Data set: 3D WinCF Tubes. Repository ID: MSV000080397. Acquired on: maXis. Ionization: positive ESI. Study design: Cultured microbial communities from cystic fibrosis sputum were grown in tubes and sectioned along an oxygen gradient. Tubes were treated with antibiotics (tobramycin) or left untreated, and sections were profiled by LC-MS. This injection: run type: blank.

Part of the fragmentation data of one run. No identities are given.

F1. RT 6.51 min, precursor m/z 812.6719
m/z 125.003 (I=117) | m/z 157.085 (I=146) | m/z 158.021 (I=99) | m/z 176.066 (I=115) | m/z 184.071 (I=1000)
m/z 187.109 (I=147) | m/z 207.990 (I=101) | m/z 337.337 (I=121) | m/z 377.875 (I=111) | m/z 411.374 (I=97)
m/z 457.851 (I=99) | m/z 478.840 (I=105) | m/z 528.711 (I=113) | m/z 595.959 (I=117) | m/z 609.836 (I=99)
m/z 626.501 (I=141) | m/z 655.428 (I=97) | m/z 693.959 (I=105) | m/z 704.061 (I=113) | m/z 714.347 (I=109)
m/z 722.034 (I=113) | m/z 810.597 (I=160)

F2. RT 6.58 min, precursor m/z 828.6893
m/z 86.094 (I=113) | m/z 123.980 (I=136) | m/z 162.041 (I=143) | m/z 166.156 (I=118) | m/z 169.093 (I=180)
m/z 184.070 (I=1000) | m/z 184.161 (I=120) | m/z 185.075 (I=360) | m/z 253.279 (I=132) | m/z 283.298 (I=115)
m/z 314.282 (I=139) | m/z 344.992 (I=120) | m/z 396.377 (I=125) | m/z 485.290 (I=134) | m/z 550.878 (I=115)
m/z 565.570 (I=166) | m/z 611.913 (I=127) | m/z 618.599 (I=122) | m/z 630.188 (I=136) | m/z 648.616 (I=115)
m/z 695.043 (I=118) | m/z 811.600 (I=118)

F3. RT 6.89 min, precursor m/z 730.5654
m/z 129.849 (I=80) | m/z 140.064 (I=80) | m/z 147.074 (I=92) | m/z 149.133 (I=105) | m/z 180.071 (I=92)
m/z 184.071 (I=1000) | m/z 217.069 (I=92) | m/z 249.215 (I=95) | m/z 278.246 (I=133) | m/z 296.327 (I=95)
m/z 337.267 (I=110) | m/z 341.188 (I=105) | m/z 361.887 (I=92) | m/z 468.404 (I=92) | m/z 547.457 (I=92)
m/z 568.035 (I=97) | m/z 576.500 (I=95) | m/z 581.858 (I=105) | m/z 587.540 (I=84) | m/z 589.541 (I=82)
m/z 591.526 (I=82) | m/z 592.530 (I=89)

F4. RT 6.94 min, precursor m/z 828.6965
m/z 129.099 (I=104) | m/z 138.907 (I=79) | m/z 149.879 (I=89) | m/z 159.855 (I=104) | m/z 172.035 (I=95)
m/z 184.071 (I=1000) | m/z 203.105 (I=82) | m/z 245.087 (I=76) | m/z 252.269 (I=86) | m/z 262.097 (I=85)
m/z 264.272 (I=162) | m/z 290.948 (I=98) | m/z 305.249 (I=96) | m/z 317.197 (I=101) | m/z 341.310 (I=89)
m/z 442.842 (I=82) | m/z 478.339 (I=91) | m/z 510.326 (I=98) | m/z 529.233 (I=94) | m/z 575.494 (I=79)
m/z 687.634 (I=99) | m/z 827.039 (I=76)

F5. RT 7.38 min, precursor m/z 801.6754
m/z 87.095 (I=99) | m/z 104.050 (I=118) | m/z 119.032 (I=101) | m/z 120.962 (I=99) | m/z 162.050 (I=96)
m/z 184.071 (I=1000) | m/z 185.083 (I=96) | m/z 245.130 (I=99) | m/z 279.231 (I=97) | m/z 297.680 (I=103)
m/z 302.788 (I=101) | m/z 484.520 (I=103) | m/z 518.241 (I=97) | m/z 604.565 (I=88) | m/z 617.513 (I=94)
m/z 662.635 (I=158) | m/z 685.288 (I=88) | m/z 724.487 (I=101) | m/z 726.442 (I=101) | m/z 727.557 (I=88)
m/z 745.494 (I=90) | m/z 756.542 (I=108)

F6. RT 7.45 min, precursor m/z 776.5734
m/z 184.071 (I=1000) | m/z 185.076 (I=121) | m/z 216.001 (I=107) | m/z 265.269 (I=92) | m/z 313.261 (I=99)
m/z 314.282 (I=92) | m/z 319.239 (I=109) | m/z 327.295 (I=94) | m/z 339.281 (I=107) | m/z 340.289 (I=104)
m/z 341.357 (I=97) | m/z 496.341 (I=91) | m/z 577.536 (I=96) | m/z 580.990 (I=91) | m/z 591.908 (I=89)
m/z 603.512 (I=101) | m/z 609.462 (I=102) | m/z 611.274 (I=106) | m/z 634.595 (I=124) | m/z 774.561 (I=107)
m/z 774.640 (I=96) | m/z 776.563 (I=180)

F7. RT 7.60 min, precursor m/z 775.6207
m/z 86.103 (I=130) | m/z 116.073 (I=169) | m/z 164.011 (I=118) | m/z 164.988 (I=102) | m/z 184.071 (I=1000)
m/z 185.074 (I=232) | m/z 209.976 (I=100) | m/z 305.166 (I=98) | m/z 314.293 (I=116) | m/z 339.285 (I=136)
m/z 340.213 (I=106) | m/z 390.290 (I=116) | m/z 396.092 (I=118) | m/z 416.839 (I=104) | m/z 577.502 (I=100)
m/z 631.602 (I=108) | m/z 644.542 (I=96) | m/z 681.567 (I=100) | m/z 689.990 (I=122) | m/z 723.482 (I=102)
m/z 773.548 (I=112) | m/z 773.590 (I=112)

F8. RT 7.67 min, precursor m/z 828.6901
m/z 86.092 (I=61) | m/z 138.060 (I=73) | m/z 165.085 (I=56) | m/z 183.903 (I=72) | m/z 184.072 (I=1000)
m/z 185.072 (I=84) | m/z 264.267 (I=134) | m/z 265.266 (I=102) | m/z 274.979 (I=59) | m/z 296.289 (I=56)
m/z 394.358 (I=56) | m/z 457.150 (I=58) | m/z 521.936 (I=57) | m/z 602.641 (I=56) | m/z 618.628 (I=72)
m/z 630.610 (I=116) | m/z 631.614 (I=135) | m/z 632.636 (I=58) | m/z 648.629 (I=136) | m/z 687.632 (I=110)
m/z 689.635 (I=72) | m/z 811.685 (I=98)

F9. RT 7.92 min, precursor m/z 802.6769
m/z 47.033 (I=76) | m/z 86.092 (I=84) | m/z 92.008 (I=79) | m/z 184.072 (I=1000) | m/z 185.075 (I=185)
m/z 186.068 (I=75) | m/z 221.136 (I=85) | m/z 313.279 (I=76) | m/z 399.189 (I=75) | m/z 459.107 (I=68)
m/z 507.048 (I=68) | m/z 630.479 (I=73) | m/z 651.587 (I=68) | m/z 659.603 (I=123) | m/z 661.539 (I=89)
m/z 661.623 (I=97) | m/z 662.622 (I=90) | m/z 714.437 (I=72) | m/z 743.597 (I=70) | m/z 753.124 (I=84)
m/z 760.611 (I=73) | m/z 786.574 (I=76)

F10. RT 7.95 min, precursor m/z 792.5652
m/z 69.034 (I=49) | m/z 111.118 (I=65) | m/z 124.998 (I=69) | m/z 145.080 (I=49) | m/z 168.187 (I=52)
m/z 184.072 (I=1000) | m/z 185.074 (I=184) | m/z 186.078 (I=87) | m/z 188.097 (I=53) | m/z 189.167 (I=48)
m/z 196.023 (I=59) | m/z 352.283 (I=84) | m/z 386.943 (I=54) | m/z 603.529 (I=59) | m/z 605.545 (I=95)
m/z 606.555 (I=119) | m/z 648.595 (I=47) | m/z 651.553 (I=72) | m/z 747.487 (I=59) | m/z 788.716 (I=60)
m/z 789.503 (I=52) | m/z 789.620 (I=70)

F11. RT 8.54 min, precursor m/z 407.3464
m/z 85.099 (I=130) | m/z 97.119 (I=110) | m/z 107.083 (I=118) | m/z 121.099 (I=130) | m/z 124.998 (I=96)
m/z 133.100 (I=96) | m/z 140.998 (I=110) | m/z 149.130 (I=126) | m/z 165.184 (I=134) | m/z 184.070 (I=1000)
m/z 185.072 (I=178) | m/z 186.077 (I=144) | m/z 222.153 (I=108) | m/z 225.040 (I=122) | m/z 262.255 (I=124)
m/z 264.264 (I=681) | m/z 265.172 (I=142) | m/z 331.212 (I=114) | m/z 341.324 (I=104) | m/z 368.392 (I=104)
m/z 377.766 (I=138) | m/z 388.685 (I=140)

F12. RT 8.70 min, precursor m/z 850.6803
m/z 104.104 (I=122) | m/z 184.071 (I=1000) | m/z 185.075 (I=240) | m/z 187.074 (I=108) | m/z 264.264 (I=147)
m/z 285.260 (I=106) | m/z 314.350 (I=113) | m/z 366.382 (I=115) | m/z 554.385 (I=120) | m/z 555.181 (I=118)
m/z 575.510 (I=213) | m/z 577.517 (I=136) | m/z 592.597 (I=118) | m/z 661.612 (I=138) | m/z 662.613 (I=176)
m/z 667.633 (I=109) | m/z 670.623 (I=167) | m/z 761.615 (I=118) | m/z 782.558 (I=258) | m/z 788.521 (I=108)
m/z 794.595 (I=147) | m/z 850.673 (I=154)

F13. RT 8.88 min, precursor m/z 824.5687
m/z 141.163 (I=77) | m/z 146.983 (I=134) | m/z 184.072 (I=1000) | m/z 185.077 (I=105) | m/z 221.118 (I=87)
m/z 264.267 (I=134) | m/z 367.251 (I=69) | m/z 428.306 (I=68) | m/z 542.481 (I=69) | m/z 617.529 (I=70)
m/z 618.633 (I=84) | m/z 630.620 (I=104) | m/z 631.623 (I=65) | m/z 632.632 (I=74) | m/z 640.547 (I=66)
m/z 640.608 (I=69) | m/z 648.619 (I=132) | m/z 756.562 (I=100) | m/z 765.510 (I=85) | m/z 808.586 (I=83)
m/z 809.585 (I=83) | m/z 822.619 (I=82)

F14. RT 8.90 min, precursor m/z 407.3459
m/z 83.078 (I=119) | m/z 86.092 (I=115) | m/z 95.083 (I=105) | m/z 125.004 (I=133) | m/z 132.894 (I=142)
m/z 140.991 (I=107) | m/z 168.038 (I=113) | m/z 184.071 (I=1000) | m/z 191.180 (I=113) | m/z 192.232 (I=105)
m/z 194.033 (I=107) | m/z 211.026 (I=150) | m/z 220.002 (I=96) | m/z 243.118 (I=129) | m/z 263.260 (I=115)
m/z 264.266 (I=602) | m/z 265.273 (I=109) | m/z 266.278 (I=103) | m/z 281.296 (I=99) | m/z 359.200 (I=99)
m/z 368.395 (I=92) | m/z 392.415 (I=135)

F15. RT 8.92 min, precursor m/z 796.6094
m/z 104.101 (I=65) | m/z 121.100 (I=62) | m/z 146.980 (I=119) | m/z 164.004 (I=59) | m/z 184.072 (I=1000)
m/z 197.127 (I=61) | m/z 249.250 (I=60) | m/z 342.303 (I=110) | m/z 493.378 (I=60) | m/z 600.503 (I=84)
m/z 636.443 (I=66) | m/z 651.541 (I=77) | m/z 653.541 (I=79) | m/z 655.582 (I=74) | m/z 656.575 (I=96)
m/z 657.538 (I=62) | m/z 659.591 (I=66) | m/z 735.535 (I=70) | m/z 737.471 (I=79) | m/z 738.480 (I=92)
m/z 756.528 (I=68) | m/z 782.555 (I=87)

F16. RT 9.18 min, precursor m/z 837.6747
m/z 66.960 (I=57) | m/z 109.097 (I=52) | m/z 133.096 (I=61) | m/z 177.785 (I=56) | m/z 184.071 (I=1000)
m/z 185.074 (I=115) | m/z 200.099 (I=50) | m/z 527.214 (I=54) | m/z 575.492 (I=93) | m/z 577.519 (I=126)
m/z 578.536 (I=71) | m/z 579.532 (I=66) | m/z 594.219 (I=51) | m/z 652.606 (I=57) | m/z 656.607 (I=57)
m/z 776.585 (I=72) | m/z 778.592 (I=123) | m/z 781.581 (I=68) | m/z 782.556 (I=114) | m/z 834.578 (I=63)
m/z 835.592 (I=67) | m/z 837.676 (I=119)

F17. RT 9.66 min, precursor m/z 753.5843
m/z 86.095 (I=64) | m/z 104.101 (I=63) | m/z 146.979 (I=186) | m/z 159.137 (I=63) | m/z 176.133 (I=87)
m/z 184.071 (I=1000) | m/z 204.146 (I=66) | m/z 270.704 (I=64) | m/z 332.205 (I=57) | m/z 389.301 (I=81)
m/z 456.436 (I=71) | m/z 573.482 (I=77) | m/z 597.907 (I=57) | m/z 611.543 (I=56) | m/z 666.477 (I=80)
m/z 695.457 (I=110) | m/z 696.451 (I=103) | m/z 697.469 (I=220) | m/z 697.656 (I=58) | m/z 725.559 (I=78)
m/z 726.561 (I=72) | m/z 753.584 (I=271)

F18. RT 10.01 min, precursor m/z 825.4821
m/z 86.092 (I=142) | m/z 99.078 (I=57) | m/z 104.101 (I=56) | m/z 125.001 (I=56) | m/z 184.071 (I=1000)
m/z 264.266 (I=231) | m/z 265.272 (I=86) | m/z 282.278 (I=73) | m/z 303.980 (I=85) | m/z 305.979 (I=352)
m/z 306.983 (I=176) | m/z 438.411 (I=62) | m/z 630.621 (I=130) | m/z 631.626 (I=83) | m/z 632.629 (I=70)
m/z 642.611 (I=62) | m/z 648.629 (I=100) | m/z 666.486 (I=73) | m/z 725.548 (I=116) | m/z 756.557 (I=80)
m/z 823.563 (I=60) | m/z 825.487 (I=78)

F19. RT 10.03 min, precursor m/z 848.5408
m/z 86.095 (I=121) | m/z 124.994 (I=117) | m/z 135.114 (I=115) | m/z 146.977 (I=176) | m/z 168.179 (I=115)
m/z 184.071 (I=1000) | m/z 187.136 (I=110) | m/z 203.125 (I=149) | m/z 503.326 (I=103) | m/z 591.560 (I=107)
m/z 597.487 (I=133) | m/z 599.490 (I=110) | m/z 661.615 (I=126) | m/z 662.612 (I=114) | m/z 714.489 (I=105)
m/z 721.477 (I=192) | m/z 758.557 (I=142) | m/z 780.555 (I=343) | m/z 781.554 (I=311) | m/z 782.571 (I=354)
m/z 782.703 (I=103) | m/z 846.693 (I=123)

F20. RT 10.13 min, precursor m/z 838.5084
m/z 86.095 (I=211) | m/z 146.979 (I=409) | m/z 173.160 (I=214) | m/z 184.072 (I=1000) | m/z 186.076 (I=242)
m/z 207.990 (I=192) | m/z 308.341 (I=230) | m/z 496.415 (I=195) | m/z 525.320 (I=211) | m/z 577.510 (I=305)
m/z 586.000 (I=192) | m/z 643.538 (I=201) | m/z 698.586 (I=217) | m/z 721.487 (I=274) | m/z 775.521 (I=192)
m/z 777.577 (I=274) | m/z 779.604 (I=226) | m/z 780.549 (I=245) | m/z 781.464 (I=192) | m/z 781.554 (I=226)
m/z 782.561 (I=368) | m/z 835.610 (I=204)

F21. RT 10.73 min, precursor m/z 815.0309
m/z 75.993 (I=166) | m/z 86.094 (I=181) | m/z 87.039 (I=292) | m/z 117.084 (I=166) | m/z 159.134 (I=260)
m/z 184.071 (I=1000) | m/z 186.123 (I=184) | m/z 200.117 (I=363) | m/z 203.125 (I=380) | m/z 206.136 (I=270)
m/z 229.140 (I=272) | m/z 249.143 (I=166) | m/z 258.169 (I=161) | m/z 261.164 (I=222) | m/z 316.208 (I=181)
m/z 588.539 (I=179) | m/z 673.612 (I=166) | m/z 752.502 (I=159) | m/z 797.654 (I=174) | m/z 811.601 (I=383)
m/z 811.676 (I=191) | m/z 812.596 (I=370)

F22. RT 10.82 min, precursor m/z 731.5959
m/z 117.063 (I=83) | m/z 124.996 (I=68) | m/z 132.102 (I=79) | m/z 146.973 (I=74) | m/z 157.117 (I=70)
m/z 163.144 (I=85) | m/z 166.093 (I=155) | m/z 177.101 (I=76) | m/z 184.072 (I=1000) | m/z 185.086 (I=70)
m/z 233.212 (I=73) | m/z 331.250 (I=79) | m/z 337.282 (I=70) | m/z 378.980 (I=86) | m/z 559.488 (I=96)
m/z 587.501 (I=70) | m/z 591.520 (I=106) | m/z 591.593 (I=91) | m/z 603.382 (I=73) | m/z 617.505 (I=100)
m/z 668.492 (I=69) | m/z 729.563 (I=151)

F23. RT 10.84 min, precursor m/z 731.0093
m/z 87.040 (I=124) | m/z 87.920 (I=130) | m/z 115.073 (I=124) | m/z 125.091 (I=128) | m/z 157.116 (I=137)
m/z 169.209 (I=139) | m/z 173.107 (I=141) | m/z 177.116 (I=164) | m/z 184.069 (I=1000) | m/z 187.127 (I=151)
m/z 203.126 (I=160) | m/z 273.208 (I=124) | m/z 305.912 (I=149) | m/z 339.281 (I=126) | m/z 431.341 (I=168)
m/z 455.220 (I=126) | m/z 548.854 (I=156) | m/z 589.500 (I=193) | m/z 617.504 (I=212) | m/z 670.589 (I=137)
m/z 727.563 (I=198) | m/z 728.548 (I=168)

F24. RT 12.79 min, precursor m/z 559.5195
m/z 82.942 (I=95) | m/z 122.102 (I=97) | m/z 126.064 (I=105) | m/z 149.022 (I=117) | m/z 158.962 (I=97)
m/z 216.927 (I=101) | m/z 216.953 (I=107) | m/z 230.991 (I=105) | m/z 232.901 (I=125) | m/z 242.283 (I=131)
m/z 273.171 (I=141) | m/z 287.991 (I=113) | m/z 294.934 (I=109) | m/z 343.250 (I=119) | m/z 500.292 (I=97)
m/z 541.549 (I=139) | m/z 555.704 (I=119) | m/z 556.576 (I=214) | m/z 556.618 (I=101) | m/z 557.365 (I=204)
m/z 557.587 (I=141) | m/z 559.522 (I=1000)
